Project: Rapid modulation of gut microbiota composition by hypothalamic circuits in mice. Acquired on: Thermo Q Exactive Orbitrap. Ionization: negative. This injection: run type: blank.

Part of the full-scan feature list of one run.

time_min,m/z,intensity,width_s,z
2.85,247.9888,2.2e4,36,-
2.85,193.0875,2.2e4,81,-
2.85,180.8413,1.6e4,19,-
2.90,122.9771,3.0e4,133,-
2.90,141.0319,2.8e4,39,-
2.90,197.9739,2.5e4,42,-
2.95,133.9929,9.2e4,19,-
2.95,195.9543,7.4e4,19,-
2.95,119.0363,4.9e4,16,-
2.95,222.9032,3.2e4,33,-
2.95,219.8463,3.1e4,42,-
2.95,181.0150,2.7e4,19,-
2.95,204.9325,2.5e4,75,-
2.95,124.0417,2.5e4,26,-
2.95,179.0218,2.4e4,85,-
2.95,169.0881,2.2e4,58,-
2.95,347.8611,1.6e4,19,-
3.01,176.8441,2.1e4,65,-
3.01,97.0052,2.0e4,13,-
3.06,210.9322,3.8e4,117,-
3.06,90.9860,3.0e4,88,-
3.06,119.9871,2.8e4,49,-
3.06,245.9470,2.7e4,36,-
3.06,222.0269,2.4e4,29,-
3.06,154.9199,1.9e4,23,-
3.12,148.0164,2.1e4,88,-
3.17,267.0209,2.3e4,81,-
3.22,91.0284,1.3e5,42,-
3.22,173.9664,5.0e4,29,-
3.22,167.0109,2.4e4,33,-
3.22,158.9920,2.4e4,81,-
3.22,291.8988,2.2e4,36,-
3.22,363.8349,2.2e4,23,-
3.22,374.8807,2.0e4,20,-
3.28,244.9856,4.2e4,91,-
3.28,211.9140,4.2e4,143,-
3.28,203.0567,3.2e4,29,-
3.28,162.8437,2.7e4,16,-
3.28,112.9558,2.2e4,39,-
3.33,90.9936,4.9e4,52,-
3.33,168.0314,2.7e4,146,-
3.33,204.0421,2.4e4,36,-
3.33,90.9882,2.3e4,49,-
3.33,119.0265,2.2e4,26,-
3.33,122.0373,1.7e4,26,-
3.39,194.0831,2.9e4,279,-
3.39,209.0677,2.6e4,173,-
3.39,129.9375,2.5e4,45,-
3.39,146.0220,2.0e4,20,-
3.44,263.8910,2.4e4,36,-
3.44,316.9102,2.3e4,36,-
3.44,155.9951,2.2e4,52,-
3.50,183.0052,1.2e5,42,-
3.50,243.8994,1.0e5,19,-
3.50,61.9861,7.2e4,19,-
3.50,192.0274,2.5e4,16,-
3.50,181.0262,2.4e4,49,-
3.50,91.0224,2.4e4,78,-
3.50,191.1082,2.3e4,110,-
3.50,167.9965,2.1e4,29,-
3.55,279.9604,1.5e5,23,-
3.55,209.0422,1.3e5,13,-
3.55,339.9275,1.2e5,23,-
3.55,182.0141,8.0e4,13,-
3.55,356.9417,7.5e4,23,-
3.55,229.0131,4.3e4,32,-
3.55,231.0235,4.2e4,13,-
3.55,278.9641,4.1e4,19,-
3.55,442.9155,4.0e4,23,-
3.55,415.8964,3.4e4,45,-
3.55,187.0264,2.7e4,23,-
3.55,247.9889,2.5e4,29,-
3.55,187.9808,2.3e4,16,-
3.55,203.9793,2.2e4,16,-
3.55,218.8763,2.1e4,49,-
3.55,288.9859,2.1e4,19,-
3.60,91.0274,1.5e5,85,-
3.60,252.9417,9.8e4,26,-
3.60,176.9621,7.3e4,23,-
3.60,137.0004,6.7e4,39,-
3.60,200.9877,5.5e4,29,-
3.60,198.9550,4.7e4,42,-
3.60,254.9383,4.3e4,39,-
3.60,338.9313,3.9e4,32,-
3.60,164.0116,3.1e4,156,-
3.60,261.9498,3.1e4,23,-
3.60,185.0573,2.3e4,29,-
3.60,259.9886,2.1e4,26,-
3.60,131.0726,2.0e4,29,-
3.60,312.9085,2.0e4,26,-
3.60,170.9783,1.9e4,13,-
3.66,329.9225,6.6e4,36,-
3.66,112.9830,4.7e4,26,-
3.66,258.9204,3.4e4,36,-
3.66,119.0364,2.8e4,29,-
3.66,138.9887,2.5e4,23,-
3.66,160.9366,2.3e4,29,-
3.66,90.0104,2.1e4,39,-
3.71,155.8668,1.7e4,16,-
3.77,91.0286,7.9e4,19,-
3.77,201.8025,2.7e4,81,-
3.82,133.9966,2.0e4,84,-
3.87,137.0002,6.3e4,23,-
3.87,147.0161,2.3e4,16,-
3.87,166.8340,1.7e4,19,-
3.93,146.9737,5.3e4,36,-
3.93,140.0113,4.5e4,20,-
3.98,140.9874,7.6e4,29,-
3.98,205.8402,3.1e4,68,-
3.98,255.0100,2.1e4,48,-
4.04,228.9792,8.7e4,36,-
4.04,309.1740,6.5e4,132,-
4.04,182.9706,3.2e4,42,-
4.04,176.8441,3.1e4,55,-
4.04,128.9955,2.8e4,55,-
4.04,143.0362,2.7e4,74,-
4.04,197.9738,2.2e4,16,-
4.09,90.9815,1.5e5,49,-
4.09,182.9226,7.0e4,155,-
4.09,112.9828,5.9e4,77,-
4.09,177.0425,3.8e4,169,-
4.09,129.9375,2.2e4,26,-
4.09,173.0576,2.0e4,26,-
4.09,322.8386,1.5e4,29,-
4.14,137.0005,7.7e4,58,-
4.14,167.0474,3.3e4,36,-
4.14,200.9320,3.0e4,29,-
4.14,195.0520,2.9e4,55,-
4.14,145.0160,2.7e4,74,-
4.14,205.0372,2.7e4,113,-
4.14,156.0676,2.5e4,146,-
4.14,162.8434,2.5e4,16,-
4.14,117.0226,2.3e4,26,-
4.14,127.0050,2.2e4,42,-
4.14,201.9068,2.1e4,20,-
4.14,160.0628,2.0e4,19,-
4.14,183.0186,2.0e4,20,-
4.14,147.0211,1.7e4,19,-
4.14,390.8535,1.6e4,26,-
4.20,514.2835,5.2e4,19,-
4.20,157.0518,3.4e4,23,-
4.20,142.0158,2.9e4,159,-
4.20,194.1043,2.6e4,32,-
4.20,87.0035,2.5e4,23,-
4.20,182.9588,2.4e4,19,-
4.20,177.9139,2.3e4,52,-
4.20,127.0527,2.1e4,42,-
4.20,169.0263,1.5e4,32,-
4.25,146.9731,7.0e4,84,-
4.25,228.9037,4.6e4,16,-
4.25,276.9316,3.8e4,113,-
4.25,74.9403,2.5e4,87,-
4.25,112.9562,2.1e4,32,-
4.31,140.0113,5.5e4,19,-
4.31,155.0475,3.6e4,49,-
4.31,193.9794,2.9e4,32,-
4.31,210.9322,2.7e4,45,-
4.31,217.9923,2.5e4,68,-
4.31,99.0096,2.5e4,81,-
4.31,188.8620,2.2e4,36,-
4.31,213.0002,2.0e4,48,-
4.36,167.8377,8.2e4,155,-
4.36,175.9821,6.6e4,55,-
4.36,197.0438,4.3e4,152,-
4.36,180.9245,3.4e4,94,-
4.36,194.9896,3.2e4,119,-
4.36,154.9999,2.7e4,19,-
4.36,221.0017,2.6e4,19,-
4.36,94.0166,2.1e4,19,-
4.41,280.8542,3.1e4,68,-
4.41,263.8911,3.0e4,32,-
4.41,348.8689,2.3e4,36,-
4.41,62.9925,2.2e4,55,-
4.41,119.0264,2.0e4,26,-
4.47,200.0322,4.8e4,26,-
4.47,253.8349,3.0e4,139,-
4.47,121.9477,2.7e4,42,-
4.47,211.0364,2.5e4,84,-
4.47,119.9871,2.2e4,84,-
4.47,204.0421,2.0e4,36,-
4.47,254.9383,1.9e4,19,-
4.52,174.0419,7.3e4,32,-
4.52,91.0224,3.2e4,77,-
4.52,73.0297,3.0e4,77,-
4.52,120.9292,2.1e4,35,-
4.57,195.9769,3.8e4,97,-
4.57,136.0357,3.4e4,100,-
4.57,251.8385,3.2e4,19,-
4.57,137.9680,3.0e4,81,-
4.57,193.0365,2.2e4,71,-
4.63,61.9901,7.0e4,13,-
4.63,132.0315,5.5e4,35,-
4.63,109.0169,2.8e4,204,-
4.63,131.0727,2.8e4,58,-
4.63,158.9922,2.7e4,49,-
4.63,213.9115,2.7e4,68,-
4.63,350.1256,2.6e4,94,-
4.63,194.1043,2.6e4,39,-
4.63,198.9351,2.3e4,23,-
4.63,82.0302,2.0e4,42,-
